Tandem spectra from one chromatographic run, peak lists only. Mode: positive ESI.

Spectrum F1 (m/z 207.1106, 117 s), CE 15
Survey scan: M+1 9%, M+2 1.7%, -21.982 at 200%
132.0449   100
160.0397   29
133.0511   15
161.0453   12
116.0595   11
190.0844   10
103.0561   9
121.0741   8
192.1773   8
191.1164   8
104.0490   7
144.0807   7
178.0509   7
161.0390   6
105.0340   6
118.0649   6
143.0615   6
192.0650   6

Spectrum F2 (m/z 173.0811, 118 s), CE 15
138.1046   100
128.0518   89
130.0607   73
145.0604   59
130.0650   59
109.0538   40
119.0750   40
107.0726   38
132.0808   38
104.0499   32
113.9846   32
159.0927   32

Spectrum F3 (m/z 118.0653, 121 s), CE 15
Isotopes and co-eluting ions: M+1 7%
100.8296   100
118.0647   51

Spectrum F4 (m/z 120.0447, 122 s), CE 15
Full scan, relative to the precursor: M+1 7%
120.0462   100
112.9146   26
109.0300   22
106.9097   17
103.0553   17

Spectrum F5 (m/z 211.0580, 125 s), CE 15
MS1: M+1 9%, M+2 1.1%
165.0474   100
178.0313   91
194.0055   88
172.9707   81
164.0520   74
108.0439   72
182.0397   72
199.1109   72
190.0276   67
125.0552   66
158.0656   65
149.1143   63
198.0489   63
111.0555   60
124.0620   60
108.0302   56
147.0743   56
173.9781   53

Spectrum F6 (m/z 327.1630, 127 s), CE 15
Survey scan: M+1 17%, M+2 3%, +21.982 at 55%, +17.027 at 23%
208.0047   100
182.0317   69
182.0253   61
214.8709   43
163.0924   36
165.0031   35
249.8290   34
114.0538   34
123.0645   34
178.9651   31
235.8896   31
152.0546   29
208.8806   29
172.0656   28
107.0371   25
130.1185   25
270.8261   25
106.0517   24

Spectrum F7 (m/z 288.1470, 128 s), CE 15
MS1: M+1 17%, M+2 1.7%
171.0418   100
190.9972   93
229.0813   89
134.0338   85
145.0829   82
123.0323   67
153.9629   67
200.0857   65
200.0713   61
144.0844   59
213.0446   57
221.9621   57
162.9654   56
258.0512   56
162.0416   54
169.0441   54
173.9811   54
126.0505   52

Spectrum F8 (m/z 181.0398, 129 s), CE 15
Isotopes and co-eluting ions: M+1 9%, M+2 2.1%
125.0309   100
115.0413   69
138.0226   60
123.0666   54
163.0036   54
167.0695   50
125.0103   46
145.0169   46
140.0794   35
126.0772   31
163.0348   31
166.0483   31

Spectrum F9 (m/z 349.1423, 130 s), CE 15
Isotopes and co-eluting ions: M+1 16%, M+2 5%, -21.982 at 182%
189.9704   100
177.0034   98
197.9675   93
306.7304   87
103.0437   85
271.7707   80
166.9623   75
204.1243   71
104.9889   69
144.0846   67
247.1120   67
166.0696   65
144.0257   62
302.0924   60
267.0304   58
182.0397   55
145.0092   53
219.0643   53

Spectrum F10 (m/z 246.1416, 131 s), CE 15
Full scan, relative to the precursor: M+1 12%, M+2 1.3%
246.1404   100
144.0855   54
187.0761   42
120.0654   12
129.0638   11
103.0632   8
146.0437   7
145.0843   6
202.0414   6
201.0546   6
156.9578   6
176.1672   6
240.0072   6
192.1134   5
244.0351   5
158.1993   5
201.0338   5
129.0579   5

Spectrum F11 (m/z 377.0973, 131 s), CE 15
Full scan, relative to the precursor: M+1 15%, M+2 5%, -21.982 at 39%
377.0972   100
243.0594   93
319.0999   48
172.0676   44
198.0440   44
188.0492   15
200.0532   12
261.1026   10
105.0576   8
244.0633   8
320.1041   8
359.0910   7
173.0738   7
146.0429   6
170.0520   6
123.1017   5
275.0492   4
197.9348   4

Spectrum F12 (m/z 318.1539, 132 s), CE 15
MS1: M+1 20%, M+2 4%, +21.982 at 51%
103.0400   100
147.0268   91
167.9944   84
107.0369   81
170.0428   81
130.0501   79
188.0497   74
255.1759   71
120.0711   67
182.0775   64
195.0944   62
134.0810   60
178.9816   60
247.1124   60
109.0349   57
161.0514   57
178.9451   57
115.0410   55

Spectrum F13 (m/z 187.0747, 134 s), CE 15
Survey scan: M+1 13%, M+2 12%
144.0695   100
118.0514   47
118.0647   32
117.8866   29
143.0599   27
107.0636   26
119.0379   25
124.0733   22
122.0623   19
147.1185   18

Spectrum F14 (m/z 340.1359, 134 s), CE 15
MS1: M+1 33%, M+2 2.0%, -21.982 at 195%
246.0217   100
137.0471   83
306.0212   78
105.0619   71
133.0564   48
131.0735   46
294.0256   39
107.0747   31
137.0519   27
243.0539   24
281.0335   21
117.0617   20
295.0263   20
247.0304   20
107.0408   19
165.0453   19
301.1064   19
232.0113   18

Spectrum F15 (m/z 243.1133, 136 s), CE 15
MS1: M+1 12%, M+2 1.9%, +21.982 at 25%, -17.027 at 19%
130.0390   100
114.0827   22
243.1143   19
104.0419   9
152.0925   9
219.0761   9
202.0514   7
147.0652   7
145.9424   7
239.0759   7
132.0442   6
145.0644   6
157.0648   6
102.0452   6
107.0383   6
162.9592   6
236.9671   5
103.0430   5

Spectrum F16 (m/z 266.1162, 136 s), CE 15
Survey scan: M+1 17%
130.0392   100
136.0650   15
131.0425   10
137.0679   4

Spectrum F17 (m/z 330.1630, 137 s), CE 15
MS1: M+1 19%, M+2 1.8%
224.9749   100
159.0769   87
253.0907   82
145.0886   80
208.0736   80
117.0220   77
155.0589   74
119.0641   69
175.9992   69
198.0580   62
296.0108   62
143.0053   59
144.0546   59
288.0685   49
158.0312   46
244.0233   46
290.1797   46
124.0446   44

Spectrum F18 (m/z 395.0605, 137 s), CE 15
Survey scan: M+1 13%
202.1274   100
283.8156   81
160.0347   60
162.0779   60
116.1254   59
317.1978   56
220.0787   54
186.0957   50
339.0829   50
352.9627   50
222.0687   46
351.6726   46
192.0854   40
133.0793   38
186.0479   37
117.0599   35
274.0126   35
175.0693   32

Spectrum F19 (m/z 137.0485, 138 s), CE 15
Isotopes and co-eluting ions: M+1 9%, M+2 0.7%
116.2352   100
119.0392   100

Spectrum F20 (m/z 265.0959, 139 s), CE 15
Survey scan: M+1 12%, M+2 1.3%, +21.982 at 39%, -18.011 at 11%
130.0392   100
136.0644   14
131.0425   6
129.0558   6

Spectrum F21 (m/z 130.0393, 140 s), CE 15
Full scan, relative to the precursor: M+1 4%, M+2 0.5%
116.0405   100

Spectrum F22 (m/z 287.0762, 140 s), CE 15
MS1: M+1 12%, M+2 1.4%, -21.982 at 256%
174.0091   100
287.0770   70
105.0229   53
105.0265   28
107.0416   19
172.0313   15
192.0178   15
199.0650   14
242.1302   14
175.0069   14
242.0800   13
230.0569   13
159.0742   13
169.0382   11
155.1188   11
176.0712   11
228.1196   10
151.0364   10

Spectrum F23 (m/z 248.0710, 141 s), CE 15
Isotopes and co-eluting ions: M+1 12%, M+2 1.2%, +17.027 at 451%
145.0163   100
117.0232   93
177.0387   78
149.0473   46
118.0540   8
144.0680   7
180.7862   7
188.9634   6
182.0671   6
105.0619   6
149.1212   6
234.0711   6
121.0544   5
145.0560   5
147.0658   5
177.1313   5
192.0485   5
155.0632   5

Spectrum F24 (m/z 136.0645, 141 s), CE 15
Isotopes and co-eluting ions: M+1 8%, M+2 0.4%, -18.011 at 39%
108.0471   100
121.0155   77
105.0252   65
100.1405   33

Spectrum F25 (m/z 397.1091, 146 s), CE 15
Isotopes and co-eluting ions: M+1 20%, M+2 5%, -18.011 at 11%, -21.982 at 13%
105.0691   100
159.0775   97
139.0533   71
208.0394   65
225.0618   57
298.9883   55
188.9797   54
143.0846   51
162.0153   46
353.1556   46
366.7752   45
312.1974   43
148.0750   41
293.2994   41
261.1111   39
120.9936   38
144.0588   38
151.0592   36

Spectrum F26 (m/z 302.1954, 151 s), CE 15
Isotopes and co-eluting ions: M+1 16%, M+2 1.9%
302.1959   100
144.1052   21
149.0620   21
132.0842   20
151.0238   18
100.0219   17
243.1182   17
230.8102   17
160.2021   17
271.9768   17
115.0552   16
117.8378   16
118.0671   15
137.0168   15
287.1392   15
137.0382   15
208.1727   14
160.0737   14

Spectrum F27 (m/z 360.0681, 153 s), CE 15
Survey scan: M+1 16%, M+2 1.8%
199.0853   100
194.7793   68
270.0699   66
255.1190   65
200.0936   55
253.0972   43
130.0675   41
148.0492   41
120.0802   37
228.0856   36
240.0787   33
273.1242   32
357.2362   32
156.0858   31
173.1343   30
116.9845   29
272.1174   29
183.0881   28

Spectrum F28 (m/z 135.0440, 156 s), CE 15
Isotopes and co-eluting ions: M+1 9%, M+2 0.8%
120.9660   100
118.0735   73
135.0418   51

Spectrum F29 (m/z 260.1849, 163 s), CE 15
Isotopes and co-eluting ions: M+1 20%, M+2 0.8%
105.0715   100
147.0779   88
246.1480   82
128.0486   78
217.9689   75
203.0388   63
153.0724   60
198.1283   55
231.0686   55
179.9875   51
131.0505   49
163.0383   49
169.0713   45
160.9675   43
176.0800   43
177.0145   39
178.1333   37
209.1506   36

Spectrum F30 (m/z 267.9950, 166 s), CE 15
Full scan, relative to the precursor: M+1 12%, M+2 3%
130.0654   100
147.9848   97
182.0605   36
222.1444   36
137.0599   35
159.0679   34
226.1555   30
197.0807   30
129.0720   29
135.0901   28
196.1002   27
225.0919   26
140.0501   26
133.1008   25
156.0830   25
190.8728   24
119.9914   22
152.0588   22

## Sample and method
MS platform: Waters SYNAPT G2-S
